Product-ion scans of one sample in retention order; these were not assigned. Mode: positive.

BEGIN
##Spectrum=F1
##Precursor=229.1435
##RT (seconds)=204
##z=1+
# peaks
105.0702 [17]
107.0857 [6]
109.1014 [38]
113.0600 [5]
119.0858 [15]
121.1012 [13]
123.1170 [20]
125.0963 [3]
127.0753 [3]
133.1010 [6]
137.0959 [5]
147.1167 [100]
149.0956 [3]
151.1118 [2]
157.1007 [16]
165.1273 [50]
173.1171 [8]
175.1114 [23]
183.1376 [3]
193.1212 [10]
211.1319 [3]
229.1427 [88]
END

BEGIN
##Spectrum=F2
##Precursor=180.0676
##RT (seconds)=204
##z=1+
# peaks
105.0338 [100]
106.0371 [3]
115.0069 [7]
133.0172 [19]
151.0275 [9]
173.0480 [3]
174.9846 [3]
END

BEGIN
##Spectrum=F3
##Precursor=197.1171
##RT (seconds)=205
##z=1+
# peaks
105.0702 [51]
107.0858 [47]
109.0650 [13]
109.1014 [97]
113.0602 [5]
119.0857 [11]
123.1169 [18]
127.0751 [6]
133.1012 [100]
137.0598 [3]
137.0960 [7]
151.1116 [27]
161.0960 [8]
161.1333 [2]
172.0467 [3]
179.0698 [2]
179.1061 [14]
179.1429 [5]
197.1167 [11]
END

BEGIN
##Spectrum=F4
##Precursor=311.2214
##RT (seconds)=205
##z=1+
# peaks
105.0702 [15]
107.0858 [37]
109.1015 [21]
119.0858 [13]
121.1014 [13]
123.0805 [20]
125.0962 [100]
127.0753 [12]
127.1118 [26]
133.1012 [20]
147.1166 [15]
149.0963 [13]
151.1115 [18]
155.1065 [20]
163.1114 [13]
165.1275 [14]
175.1480 [21]
181.1219 [12]
189.1272 [18]
193.1585 [22]
275.2001 [34]
293.2104 [17]
END

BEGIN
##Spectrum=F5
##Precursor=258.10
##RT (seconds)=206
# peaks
105.0338 [100]
133.0172 [5]
163.0755 [10]
179.0014 [18]
191.0588 [33]
197.0119 [75]
209.0693 [7]
215.0224 [31]
237.0434 [5]
249.1010 [5]
258.1003 [7]
END

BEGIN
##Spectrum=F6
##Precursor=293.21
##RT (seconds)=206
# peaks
105.0702 [40]
107.0857 [53]
109.1015 [32]
119.0855 [30]
121.1012 [32]
123.0806 [47]
125.0595 [26]
125.0960 [41]
127.1120 [41]
131.0858 [25]
133.1010 [26]
137.0960 [32]
145.1009 [34]
147.1165 [31]
149.0596 [25]
149.0960 [49]
151.1116 [36]
159.1165 [33]
163.1116 [35]
275.1635 [34]
275.2000 [100]
293.2097 [40]
END

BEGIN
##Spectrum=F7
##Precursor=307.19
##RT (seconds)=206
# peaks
107.0494 [9]
107.0859 [8]
109.0647 [7]
109.1010 [7]
119.0853 [7]
121.0648 [10]
121.1011 [7]
123.0807 [11]
125.0958 [6]
135.0802 [10]
137.0956 [7]
149.0956 [7]
151.0747 [15]
163.0748 [7]
163.1119 [14]
191.1062 [7]
221.0651 [8]
243.1733 [7]
261.1836 [9]
271.1679 [12]
289.1784 [32]
307.1868 [100]
END

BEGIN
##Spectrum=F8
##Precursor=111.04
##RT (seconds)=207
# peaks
107.0621 [100]
END

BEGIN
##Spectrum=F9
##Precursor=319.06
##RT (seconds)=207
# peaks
105.0338 [11]
202.9809 [3]
220.9920 [18]
243.0128 [19]
261.0233 [100]
301.0538 [4]
END

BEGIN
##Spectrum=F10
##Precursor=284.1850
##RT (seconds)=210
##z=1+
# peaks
105.0337 [44]
106.0372 [8]
107.0491 [4]
113.0961 [4]
163.0752 [100]
197.0123 [5]
215.0225 [5]
243.0590 [5]
244.0635 [12]
END

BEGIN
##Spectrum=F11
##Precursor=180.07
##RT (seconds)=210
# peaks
105.0338 [100]
106.0371 [4]
112.9911 [3]
115.0067 [5]
131.0014 [4]
133.0172 [14]
151.0276 [6]
173.0483 [8]
END

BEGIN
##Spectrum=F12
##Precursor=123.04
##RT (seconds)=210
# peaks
100.0248 [7]
105.0338 [100]
105.0443 [17]
117.9663 [9]
END

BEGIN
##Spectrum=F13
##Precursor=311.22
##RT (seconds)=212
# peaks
105.0338 [19]
105.0702 [26]
107.0858 [54]
109.1016 [45]
111.0805 [23]
119.0856 [35]
121.1012 [39]
123.0806 [41]
123.1167 [18]
125.0961 [55]
133.1012 [36]
135.1170 [18]
137.0961 [24]
145.1011 [31]
147.1165 [28]
149.0958 [28]
151.1115 [20]
159.1167 [23]
163.1117 [29]
275.1643 [19]
275.2000 [100]
293.2100 [39]
END

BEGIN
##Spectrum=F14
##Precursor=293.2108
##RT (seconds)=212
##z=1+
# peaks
105.0701 [28]
107.0858 [49]
109.0651 [15]
109.1015 [23]
119.0857 [32]
121.1013 [28]
123.0805 [18]
125.0961 [24]
131.0854 [19]
133.1010 [31]
135.1167 [19]
137.0958 [16]
145.1011 [25]
147.1167 [33]
149.0960 [34]
151.1116 [23]
159.1167 [23]
163.1116 [23]
247.2058 [14]
257.1896 [26]
275.1998 [100]
293.2100 [20]
END

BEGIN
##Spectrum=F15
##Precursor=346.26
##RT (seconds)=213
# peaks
105.0701 [22]
107.0857 [49]
109.1015 [49]
119.0858 [24]
121.1013 [28]
123.0808 [33]
125.0961 [52]
131.0854 [16]
133.1010 [35]
135.1168 [24]
137.0960 [15]
145.1013 [19]
147.1169 [23]
149.0959 [37]
149.1326 [44]
155.1064 [63]
159.1166 [36]
173.1172 [100]
189.1118 [28]
195.1378 [43]
260.0283 [25]
275.1998 [79]
END

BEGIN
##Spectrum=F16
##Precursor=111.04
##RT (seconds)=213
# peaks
111.0442 [50]
111.0807 [100]
END

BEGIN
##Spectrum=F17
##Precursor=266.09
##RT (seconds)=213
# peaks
105.0338 [100]
106.0371 [2]
130.9790 [18]
146.9738 [2]
148.9893 [10]
150.9839 [14]
163.0751 [28]
182.9738 [11]
187.0049 [2]
191.0154 [3]
200.9839 [3]
205.0154 [2]
207.0310 [3]
209.0256 [7]
212.9840 [12]
235.0049 [27]
253.0154 [56]
254.0194 [2]
END

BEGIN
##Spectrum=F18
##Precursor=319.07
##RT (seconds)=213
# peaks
105.0337 [12]
202.9810 [4]
220.9920 [21]
243.0125 [17]
261.0233 [100]
275.0388 [13]
301.0546 [7]
END

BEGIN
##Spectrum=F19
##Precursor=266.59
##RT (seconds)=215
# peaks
105.0338 [100]
106.0370 [10]
130.9791 [19]
137.0001 [2]
148.9892 [7]
150.9840 [15]
163.0752 [33]
164.0786 [5]
182.9744 [9]
191.0150 [4]
194.9736 [2]
200.9843 [5]
207.0313 [4]
209.0258 [5]
212.9837 [8]
235.0047 [25]
236.0085 [6]
253.0155 [53]
254.0186 [9]
END

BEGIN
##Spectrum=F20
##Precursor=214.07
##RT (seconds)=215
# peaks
112.9912 [22]
115.0067 [38]
131.0015 [23]
133.0172 [100]
147.0334 [2]
149.0120 [11]
151.0276 [43]
171.0325 [6]
173.0483 [7]
189.0432 [40]
191.0588 [70]
207.0537 [10]
209.0694 [17]
END

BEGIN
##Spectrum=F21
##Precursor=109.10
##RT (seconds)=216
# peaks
107.0858 [4]
109.1014 [100]
END

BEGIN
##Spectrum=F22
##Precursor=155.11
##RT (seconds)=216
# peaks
107.0859 [4]
109.0652 [5]
109.1014 [100]
111.0807 [4]
113.9639 [59]
119.0858 [5]
131.9742 [13]
137.0960 [19]
137.1326 [5]
155.1066 [13]
END

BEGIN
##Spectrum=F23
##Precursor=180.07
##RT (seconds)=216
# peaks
105.0338 [100]
106.0371 [3]
112.9911 [4]
115.0068 [5]
131.0015 [5]
133.0172 [10]
149.0121 [2]
151.0277 [5]
173.0483 [12]
END

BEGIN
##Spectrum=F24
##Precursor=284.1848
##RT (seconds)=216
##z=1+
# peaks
105.0338 [43]
106.0374 [7]
117.0908 [4]
161.0314 [3]
163.0753 [100]
197.0127 [24]
220.9925 [3]
244.0635 [12]
248.1724 [4]
250.1349 [3]
261.1060 [4]
END

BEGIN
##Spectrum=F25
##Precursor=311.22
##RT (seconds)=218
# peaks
105.0701 [26]
107.0858 [54]
109.1014 [36]
111.0806 [25]
119.0857 [35]
121.1013 [36]
125.0962 [62]
131.0854 [21]
133.1011 [42]
135.1166 [23]
145.1012 [28]
147.1167 [27]
149.0958 [30]
151.1116 [19]
159.1167 [25]
161.0958 [19]
163.1116 [26]
177.1277 [22]
189.1118 [28]
257.1895 [21]
275.2001 [100]
293.2103 [43]
END

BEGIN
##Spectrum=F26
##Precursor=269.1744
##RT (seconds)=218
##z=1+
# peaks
105.0701 [15]
107.0858 [55]
109.0648 [7]
109.1012 [10]
111.0805 [18]
117.0701 [31]
119.0858 [8]
121.1012 [38]
123.1168 [13]
131.0856 [28]
133.1012 [40]
135.0804 [7]
135.1169 [35]
149.1324 [100]
151.1118 [9]
159.1166 [100]
161.1324 [14]
165.1268 [16]
177.1272 [42]
179.1427 [10]
195.1378 [22]
269.1744 [75]
END

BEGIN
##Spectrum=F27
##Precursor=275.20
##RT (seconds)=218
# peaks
105.0701 [31]
107.0857 [15]
109.1013 [10]
119.0858 [29]
121.1009 [11]
131.0855 [16]
133.1011 [45]
145.1010 [21]
147.0803 [7]
147.1167 [30]
149.0963 [10]
159.1166 [15]
161.0959 [7]
161.1323 [14]
163.1115 [8]
171.1169 [7]
173.1319 [9]
177.1270 [7]
229.1947 [7]
239.1795 [10]
257.1898 [18]
275.2001 [100]
END

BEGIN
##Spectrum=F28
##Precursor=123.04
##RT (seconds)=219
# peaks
100.0246 [3]
105.0338 [100]
105.0443 [14]
117.9663 [3]
END

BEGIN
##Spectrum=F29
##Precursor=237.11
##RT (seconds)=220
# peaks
105.0338 [100]
115.0755 [16]
163.0752 [61]
END

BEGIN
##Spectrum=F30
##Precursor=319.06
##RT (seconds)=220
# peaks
105.0337 [17]
116.9662 [2]
202.9813 [5]
220.9920 [30]
243.0129 [18]
261.0234 [100]
275.0389 [58]
301.0547 [28]
END

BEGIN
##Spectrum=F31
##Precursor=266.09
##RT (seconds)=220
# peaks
105.0338 [83]
106.0374 [3]
120.0885 [3]
130.9790 [6]
148.9904 [3]
150.9837 [24]
163.0754 [25]
182.9737 [12]
191.0148 [3]
194.9744 [4]
200.9845 [4]
207.0309 [12]
209.0259 [10]
212.9842 [25]
235.0053 [37]
243.0603 [3]
250.9996 [6]
253.0153 [100]
END

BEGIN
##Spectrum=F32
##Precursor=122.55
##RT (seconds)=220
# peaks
100.0248 [6]
105.0338 [100]
105.0444 [17]
116.9664 [22]
117.9661 [9]
END

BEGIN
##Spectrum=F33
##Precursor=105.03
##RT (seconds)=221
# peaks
103.0547 [2]
105.0338 [100]
END

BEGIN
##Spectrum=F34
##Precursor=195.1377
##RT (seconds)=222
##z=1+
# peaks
105.0702 [16]
107.0495 [2]
107.0858 [54]
109.0647 [7]
109.1014 [9]
111.0806 [12]
113.0598 [2]
117.0701 [29]
119.0855 [7]
121.0649 [16]
121.1013 [24]
123.1171 [10]
131.0855 [34]
133.1011 [89]
135.0804 [11]
135.1168 [100]
149.0965 [5]
149.1324 [78]
151.1117 [13]
159.1166 [64]
177.1272 [44]
195.1378 [93]
END

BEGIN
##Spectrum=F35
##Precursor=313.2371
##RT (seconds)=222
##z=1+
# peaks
105.0702 [23]
107.0858 [55]
109.1014 [68]
111.0806 [40]
119.0856 [36]
121.1013 [59]
123.0804 [31]
123.1170 [21]
125.0962 [55]
133.1011 [37]
135.1167 [53]
137.0961 [30]
139.1116 [53]
147.1165 [40]
149.1325 [48]
151.1115 [37]
161.1322 [25]
165.1273 [35]
249.2209 [23]
259.2050 [21]
277.2156 [100]
295.2252 [22]
END

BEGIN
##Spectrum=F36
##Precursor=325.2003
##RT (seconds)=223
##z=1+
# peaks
107.0858 [42]
109.0650 [25]
109.1014 [30]
119.0856 [33]
123.0805 [44]
125.0963 [46]
133.1015 [23]
135.0808 [24]
137.0961 [35]
139.0753 [21]
149.0597 [40]
149.0959 [31]
151.0755 [24]
153.0906 [32]
163.1118 [30]
191.1058 [21]
209.1157 [22]
261.1848 [28]
271.1680 [36]
289.1798 [84]
307.1900 [45]
325.1984 [100]
END

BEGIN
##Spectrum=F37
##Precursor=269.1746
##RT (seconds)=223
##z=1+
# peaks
107.0857 [73]
109.1015 [24]
111.0808 [20]
117.0699 [18]
121.1013 [63]
123.0805 [15]
127.1118 [22]
131.0857 [17]
133.1013 [21]
135.1169 [28]
138.9792 [17]
147.1164 [16]
149.1323 [100]
156.9894 [27]
159.1166 [43]
165.1272 [43]
177.1272 [21]
183.1015 [21]
195.1376 [15]
233.1534 [22]
251.1641 [17]
269.1741 [28]
END

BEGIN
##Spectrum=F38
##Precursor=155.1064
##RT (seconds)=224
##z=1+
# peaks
107.0858 [6]
109.0649 [3]
109.1014 [100]
111.0807 [10]
113.9638 [30]
119.0857 [6]
131.9739 [7]
137.0962 [13]
137.1322 [2]
155.1064 [14]
END

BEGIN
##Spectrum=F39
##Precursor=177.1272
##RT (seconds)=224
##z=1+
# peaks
105.0701 [6]
107.0858 [8]
109.0650 [2]
117.0701 [10]
119.0856 [3]
121.0648 [2]
121.1013 [5]
131.0856 [13]
133.1011 [19]
135.0805 [3]
135.1168 [9]
149.0232 [7]
149.0958 [3]
149.1324 [15]
159.0802 [2]
159.1166 [39]
177.1272 [100]
END

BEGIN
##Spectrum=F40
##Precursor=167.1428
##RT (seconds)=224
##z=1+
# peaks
102.9706 [4]
105.0340 [3]
107.0858 [19]
109.0649 [3]
109.1015 [4]
111.0806 [13]
121.1013 [11]
123.1169 [3]
125.0966 [3]
125.9862 [2]
143.9747 [2]
143.9965 [2]
149.0230 [9]
149.0966 [3]
149.1324 [73]
167.1429 [100]
END

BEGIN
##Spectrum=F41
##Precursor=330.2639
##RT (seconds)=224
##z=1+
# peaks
107.0858 [32]
109.1013 [62]
111.0806 [18]
121.1010 [20]
123.0805 [17]
125.0963 [29]
133.1011 [20]
135.1168 [21]
138.0912 [52]
139.1118 [15]
149.1328 [39]
151.1116 [19]
155.1062 [38]
156.1015 [21]
172.1329 [24]
173.1173 [83]
174.1122 [100]
189.1110 [22]
195.1375 [33]
276.2040 [19]
277.2157 [48]
295.2262 [16]
END

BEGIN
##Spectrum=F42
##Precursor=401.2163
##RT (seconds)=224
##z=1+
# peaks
107.0857 [18]
109.1013 [4]
111.0807 [56]
121.0647 [4]
121.1014 [3]
125.0962 [100]
129.0909 [10]
135.0804 [11]
139.0752 [15]
139.1116 [3]
143.1062 [4]
149.0958 [3]
153.0910 [8]
155.1064 [3]
157.0857 [36]
171.1014 [12]
175.0964 [53]
189.1119 [54]
213.1117 [24]
227.1273 [31]
383.2066 [4]
401.2146 [49]
END

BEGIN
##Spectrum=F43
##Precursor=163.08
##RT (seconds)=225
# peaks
105.0338 [100]
116.9663 [16]
139.9820 [91]
END

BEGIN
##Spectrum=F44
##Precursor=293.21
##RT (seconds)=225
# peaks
105.0700 [26]
107.0857 [40]
109.1015 [33]
119.0857 [31]
121.1012 [26]
123.0803 [23]
125.0962 [23]
131.0854 [17]
133.1012 [30]
135.1168 [18]
137.0961 [29]
145.1011 [28]
147.1167 [26]
149.0960 [37]
151.1116 [70]
159.1167 [19]
163.1114 [30]
165.1271 [18]
177.1271 [19]
257.1893 [21]
275.1999 [96]
293.2105 [100]
END

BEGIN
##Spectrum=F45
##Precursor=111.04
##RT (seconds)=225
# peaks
105.0447 [100]
END

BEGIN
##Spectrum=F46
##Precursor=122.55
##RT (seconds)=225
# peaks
100.0248 [48]
105.0335 [42]
105.0698 [13]
108.0577 [12]
116.9663 [100]
117.9665 [23]
END

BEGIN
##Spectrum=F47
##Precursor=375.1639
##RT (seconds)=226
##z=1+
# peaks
107.0860 [5]
123.0808 [6]
125.0962 [7]
141.0909 [5]
149.0957 [8]
155.1066 [5]
189.1124 [6]
223.0439 [8]
235.0442 [13]
241.0547 [20]
253.0546 [100]
257.0649 [20]
261.0594 [15]
267.0700 [7]
275.0755 [26]
275.2005 [9]
279.0699 [36]
293.0861 [22]
303.1968 [6]
319.1180 [5]
339.1424 [15]
357.1538 [16]
END

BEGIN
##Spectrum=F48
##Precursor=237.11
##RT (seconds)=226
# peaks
105.0338 [71]
107.0855 [2]
109.0651 [2]
109.1015 [3]
115.0755 [100]
121.1013 [2]
125.0233 [4]
135.0805 [3]
163.0751 [38]
163.1112 [2]
191.1430 [2]
219.1390 [2]
END

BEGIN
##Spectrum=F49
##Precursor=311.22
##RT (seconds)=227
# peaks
105.0703 [20]
107.0858 [51]
109.1015 [40]
111.0809 [25]
119.0857 [32]
121.1012 [37]
123.0805 [32]
125.0962 [75]
131.0856 [20]
133.1013 [33]
135.1166 [23]
137.0959 [23]
139.1116 [28]
145.1009 [24]
147.1167 [23]
149.0959 [29]
151.1117 [28]
161.0957 [22]
163.1114 [28]
165.1272 [21]
275.2000 [100]
293.2101 [83]
END

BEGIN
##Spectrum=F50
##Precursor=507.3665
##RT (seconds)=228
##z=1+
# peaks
105.0700 [30]
107.0857 [50]
109.1014 [32]
119.0855 [33]
121.1012 [53]
123.1170 [25]
125.0962 [53]
131.0856 [23]
133.1011 [45]
135.1167 [36]
139.1116 [52]
145.1010 [33]
147.1167 [55]
149.1323 [34]
151.1117 [44]
161.1321 [34]
165.1274 [25]
177.1272 [24]
277.2156 [100]
295.2271 [44]
471.3475 [31]
489.3565 [29]
END

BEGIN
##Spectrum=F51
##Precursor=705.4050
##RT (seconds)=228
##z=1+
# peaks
253.0545 [20]
261.0601 [6]
261.1072 [13]
267.0694 [6]
275.0751 [19]
279.0699 [28]
293.0854 [21]
339.1427 [23]
355.2064 [5]
357.1537 [43]
357.2006 [11]
375.1638 [87]
375.2116 [100]
389.1427 [11]
393.1517 [18]
411.1643 [23]
429.1746 [19]
433.1848 [16]
451.1962 [16]
469.2048 [6]
515.2642 [11]
533.2728 [9]
END

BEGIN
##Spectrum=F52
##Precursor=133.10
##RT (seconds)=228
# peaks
105.0701 [73]
131.0855 [6]
133.1011 [100]
END

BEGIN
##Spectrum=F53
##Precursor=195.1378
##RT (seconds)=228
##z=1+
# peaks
105.0701 [14]
107.0857 [51]
109.0649 [4]
109.1011 [10]
111.0808 [13]
117.0698 [30]
119.0858 [3]
121.0648 [15]
121.1013 [31]
123.1168 [5]
131.0854 [34]
133.1011 [96]
135.0802 [9]
135.1167 [92]
149.0959 [3]
149.1324 [79]
151.1117 [15]
159.1166 [64]
167.1425 [4]
177.1271 [45]
195.1377 [100]
END

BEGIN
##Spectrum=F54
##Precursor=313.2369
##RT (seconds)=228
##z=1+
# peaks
107.0858 [45]
109.1014 [86]
111.0806 [32]
119.0856 [31]
121.1013 [59]
123.0805 [25]
123.1170 [22]
125.0962 [52]
133.1011 [39]
135.1167 [37]
137.0959 [36]
139.1115 [53]
147.1167 [38]
149.1323 [48]
151.1117 [30]
155.1064 [33]
161.1322 [22]
165.1275 [26]
173.1170 [27]
249.2207 [27]
277.2157 [100]
295.2263 [25]
END

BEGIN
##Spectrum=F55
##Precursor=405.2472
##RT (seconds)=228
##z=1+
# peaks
107.0857 [22]
109.1014 [4]
111.0804 [2]
125.0961 [100]
135.0805 [5]
143.1066 [13]
153.0908 [12]
171.1013 [29]
189.1119 [93]
199.1327 [6]
217.1432 [39]
227.1274 [44]
245.1379 [42]
277.1801 [3]
277.2165 [2]
295.1903 [4]
369.2269 [15]
387.2373 [36]
END

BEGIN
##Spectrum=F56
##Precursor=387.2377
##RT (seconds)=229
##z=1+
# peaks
107.0858 [27]
109.1014 [5]
111.0807 [3]
121.1011 [3]
125.0961 [100]
135.0804 [7]
139.1117 [3]
143.1065 [10]
153.0907 [10]
171.1013 [14]
189.1119 [51]
199.1323 [4]
227.1273 [8]
245.0697 [3]
245.1371 [5]
277.2154 [3]
301.0952 [3]
369.1902 [6]
369.2296 [2]
387.2374 [7]
END

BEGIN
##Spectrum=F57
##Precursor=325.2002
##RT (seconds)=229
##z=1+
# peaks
107.0857 [31]
109.0650 [23]
109.1014 [24]
119.0856 [25]
123.0804 [34]
125.0960 [35]
133.1007 [24]
135.0802 [22]
137.0957 [35]
145.1009 [23]
149.0597 [27]
149.0960 [29]
151.0750 [28]
153.0909 [24]
165.0904 [26]
191.1060 [21]
209.1172 [25]
261.1846 [35]
271.1683 [37]
289.1795 [100]
307.1888 [46]
325.1976 [65]
END

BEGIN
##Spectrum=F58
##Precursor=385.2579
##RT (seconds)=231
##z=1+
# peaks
107.0858 [33]
109.1014 [90]
111.0808 [27]
119.0855 [31]
121.1012 [31]
123.0804 [24]
125.0961 [100]
133.1009 [30]
139.1115 [33]
149.0963 [32]
151.1115 [35]
155.1065 [30]
163.1115 [37]
173.1171 [29]
179.1066 [24]
189.1117 [46]
193.1220 [34]
227.1276 [24]
245.0468 [61]
275.1999 [70]
293.2102 [97]
385.2560 [24]
END

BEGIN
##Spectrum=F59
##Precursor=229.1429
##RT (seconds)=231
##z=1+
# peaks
103.0394 [2]
107.0859 [3]
109.1014 [100]
111.0807 [4]
119.0856 [9]
137.0959 [6]
155.0704 [5]
155.1065 [12]
173.1171 [25]
193.1221 [2]
211.1322 [2]
212.0655 [6]
229.1426 [40]
END

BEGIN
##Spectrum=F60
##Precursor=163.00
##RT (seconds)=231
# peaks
105.0338 [37]
116.9663 [23]
139.9820 [100]
END

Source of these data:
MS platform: qExactive
Method: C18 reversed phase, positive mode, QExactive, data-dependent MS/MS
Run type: blank
Data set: Fermentation Festival Samples GNPS
